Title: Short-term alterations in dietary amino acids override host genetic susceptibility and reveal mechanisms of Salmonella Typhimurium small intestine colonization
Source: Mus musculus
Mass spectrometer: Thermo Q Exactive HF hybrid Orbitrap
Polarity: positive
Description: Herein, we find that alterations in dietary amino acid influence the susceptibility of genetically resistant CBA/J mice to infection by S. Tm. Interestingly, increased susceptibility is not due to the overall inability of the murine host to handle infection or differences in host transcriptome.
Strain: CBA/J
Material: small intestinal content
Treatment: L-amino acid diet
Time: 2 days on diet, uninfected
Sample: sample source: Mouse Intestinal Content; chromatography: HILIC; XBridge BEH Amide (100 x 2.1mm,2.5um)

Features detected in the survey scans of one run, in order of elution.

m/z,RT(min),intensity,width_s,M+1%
626.2892,9.06,1.2e6,4,26
445.2852,9.06,6.1e5,9,-
440.2253,9.07,3.3e6,4,19
720.5538,9.07,1.8e6,4,-
290.1041,9.07,7.3e5,5,-
333.1404,9.07,6.6e5,5,-
503.2825,9.07,6.5e5,5,-
720.9548,9.07,8.2e5,4,-
507.7847,9.08,2.5e6,4,21
720.3534,9.08,1.7e6,4,12
261.1194,9.08,2.6e6,4,12
326.1822,9.08,8.5e5,4,21
389.2394,9.09,1.7e6,4,18
220.0928,9.09,1.5e6,4,-
672.8851,9.09,1.2e6,4,88
720.1529,9.09,9.6e5,4,53
593.3042,9.09,9.4e5,4,26
720.7543,9.10,1.4e6,4,-
361.2192,9.10,1.1e6,4,18
402.2459,9.10,6.9e5,5,-
542.3298,9.10,1.4e6,4,29
900.9417,9.10,1.1e6,4,-
462.2557,9.10,8.5e5,4,23
751.3987,9.10,8.3e5,5,38
374.2397,9.10,3.3e6,4,17
899.9390,9.10,1.1e6,4,-
388.2302,9.10,9.0e5,8,-
404.2503,9.11,9.0e5,6,22
376.2028,9.11,5.1e5,4,36
176.1224,9.11,2.7e6,1,-
901.4807,9.11,6.6e5,5,127
522.2029,9.12,1.2e6,5,-
111.0552,9.12,6.5e5,2,-
95.0606,9.12,5.3e5,5,-
176.1161,9.12,1.4e6,1,-
158.0924,9.12,6.9e5,1,-
157.0739,9.13,1.2e6,5,-
93.0450,9.13,5.7e5,4,-
111.0552,9.13,9.3e5,6,-
562.3194,9.13,5.4e5,6,-
747.3879,9.14,8.7e5,5,35
116.0705,9.14,1.9e6,2,-
175.1088,9.15,8.9e5,3,-
800.1351,9.15,5.4e5,4,-
70.0650,9.15,9.9e5,1,-
512.2588,9.16,5.7e5,3,42
263.0873,9.16,2.6e6,6,-
799.4665,9.16,6.9e5,7,119
636.0615,9.16,5.9e5,6,71
847.4120,9.17,2.8e6,6,152
358.1847,9.17,7.6e5,9,-
635.8112,9.17,6.0e5,5,95
175.7075,9.17,1.2e6,6,-
157.1084,9.17,5.1e5,3,-
158.0924,9.17,3.2e6,3,8
116.0705,9.17,2.8e6,3,6
174.5333,9.17,1.2e6,6,-
331.0262,9.18,1.4e6,5,14
70.0651,9.18,1.1e6,2,-
350.2275,9.18,8.2e5,4,-
517.8039,9.18,1.1e6,6,-
505.1378,9.18,1.0e6,4,-
434.1867,9.18,7.6e5,5,23
603.3328,9.18,5.5e5,2,78
251.0695,9.19,1.8e6,5,13
697.4535,9.19,1.6e6,5,28
157.1084,9.19,6.6e5,2,-
904.8124,9.19,5.6e5,5,159
260.1716,9.20,1.7e6,5,13
197.1009,9.20,8.9e5,7,-
175.1225,9.20,3.3e6,4,-
568.8426,9.21,5.1e5,4,64
244.1655,9.22,1.9e6,7,-
317.2182,9.22,7.3e5,7,-
400.1447,9.23,1.4e6,5,20
347.1768,9.23,6.4e5,5,-
529.3820,9.24,7.2e5,6,-
74.0964,9.24,3.2e6,5,-
265.1946,9.24,2.9e6,5,6
414.2357,9.24,1.4e6,5,13
490.2870,9.25,7.0e5,8,-
435.2944,9.25,6.5e5,5,22
543.3976,9.26,2.8e6,5,29
414.5702,9.26,9.8e5,5,42
265.6963,9.26,6.9e5,4,-
418.2658,9.27,3.9e6,10,20
373.2262,9.27,6.6e5,5,-
657.3200,9.27,7.0e5,5,-
339.2207,9.27,6.9e5,6,36
605.2887,9.27,5.9e5,6,25
329.1636,9.27,5.4e5,4,40
343.2087,9.28,1.3e6,7,-
445.2768,9.29,6.5e5,6,19
374.2396,9.29,1.9e6,5,19
333.2131,9.30,3.1e6,5,-
503.2824,9.30,7.9e5,6,22
518.8293,9.31,1.2e6,6,63
403.2298,9.31,8.6e5,4,-
235.0925,9.31,3.9e6,4,9
432.2453,9.31,5.3e5,5,22
461.2717,9.32,1.5e6,5,-
329.1930,9.32,3.0e6,5,15
373.2193,9.32,9.2e5,7,19
315.2026,9.33,1.2e6,16,20
247.1037,9.33,7.4e5,4,-
400.2302,9.33,5.1e5,6,25
349.6971,9.33,1.4e6,5,42
528.7878,9.33,6.0e5,4,58
519.3138,9.33,6.0e5,4,26
272.1716,9.34,9.1e5,9,-
487.2875,9.34,8.4e5,5,-
663.8537,9.34,8.3e5,5,83
404.2502,9.34,7.4e5,6,-
129.1022,9.34,1.6e6,1,-
388.2551,9.36,1.0e6,5,-
520.2548,9.36,6.2e5,5,24
446.2608,9.36,5.2e5,5,-
184.0734,9.38,2.7e6,9,-
869.4720,9.38,2.4e6,4,51
426.2456,9.38,8.5e5,8,-
528.3138,9.38,5.8e5,5,-
757.9008,9.38,5.5e5,4,74
502.3067,9.38,1.1e6,6,16
146.6618,9.39,6.5e5,6,-
147.5658,9.39,6.3e5,6,-
246.1812,9.39,3.2e6,5,14
148.1098,9.39,2.3e6,5,-
169.0947,9.39,7.5e5,6,-
855.9723,9.39,6.0e5,4,-
293.2181,9.40,1.9e6,4,18
765.3701,9.40,1.0e6,5,88
112.0755,9.40,7.0e5,6,-
637.5423,9.40,2.2e6,6,-
457.2765,9.41,1.1e6,6,28
442.2029,9.41,6.6e5,8,-
414.2456,9.41,5.5e5,7,-
347.2286,9.41,1.6e6,5,17
174.1350,9.41,1.5e6,5,-
400.7184,9.41,9.9e5,5,-
132.0905,9.41,5.9e5,5,-
476.2713,9.41,5.6e5,5,19
638.0436,9.41,1.9e6,5,-
541.2978,9.42,7.3e5,5,-
766.3729,9.42,5.5e5,3,-
265.1945,9.42,1.0e6,4,27
616.3411,9.43,7.6e5,4,29
289.1868,9.43,7.1e5,5,-
1013.0937,9.43,5.3e5,6,-
849.7206,9.43,3.2e6,6,-
844.5067,9.43,2.2e6,4,44
638.2942,9.43,9.5e5,6,-
1011.8405,9.43,7.1e5,7,-
271.1525,9.43,5.8e5,5,29
816.4197,9.43,5.4e5,5,-
356.1562,9.43,5.3e5,7,20
637.7930,9.44,2.7e6,6,8
1012.5927,9.44,1.6e6,5,8
640.0081,9.44,7.3e5,6,-
639.3396,9.44,1.1e6,6,116
375.2236,9.45,2.3e6,6,19
406.2117,9.45,2.2e6,5,19
515.3187,9.45,1.8e6,6,28
607.3482,9.45,6.0e5,4,51
1012.3421,9.45,1.6e6,6,16
1012.0913,9.45,1.5e6,6,-
85.0845,9.45,9.2e5,2,-
810.2756,9.45,7.9e5,6,-
809.8747,9.45,7.7e5,6,-
810.0752,9.45,1.1e6,2,-
1012.8434,9.46,8.3e5,6,-
115.0865,9.47,1.7e6,2,-
372.2239,9.47,5.7e5,7,-
475.7380,9.47,1.6e6,5,42
317.1931,9.48,3.7e6,6,15
432.2452,9.48,7.0e5,6,27
426.2764,9.48,5.5e5,6,41
345.2131,9.48,2.6e6,9,18
285.1192,9.48,2.3e6,6,-
115.0865,9.48,1.7e6,3,-
241.6453,9.48,6.1e5,4,-
461.2716,9.49,3.1e6,5,19
651.8174,9.49,1.0e6,5,68
680.3776,9.49,9.5e5,5,16
613.3119,9.49,7.0e5,5,56
374.2146,9.49,9.5e5,6,-
448.2763,9.50,6.1e5,6,24
490.2507,9.50,5.1e5,6,26
679.8762,9.50,1.2e6,5,27
432.2564,9.50,5.5e5,6,18
431.2612,9.51,1.8e6,9,-
720.4076,9.51,5.4e5,5,-
299.1349,9.51,8.9e5,5,-
329.1930,9.51,8.0e5,6,17
423.1041,9.52,5.6e5,6,-
247.1536,9.52,5.5e5,5,-
434.2377,9.52,1.5e6,5,42
804.4762,9.52,5.7e5,3,-
664.3622,9.53,1.9e6,6,30
546.3246,9.53,1.7e6,5,23
1005.3405,9.53,1.1e6,6,-
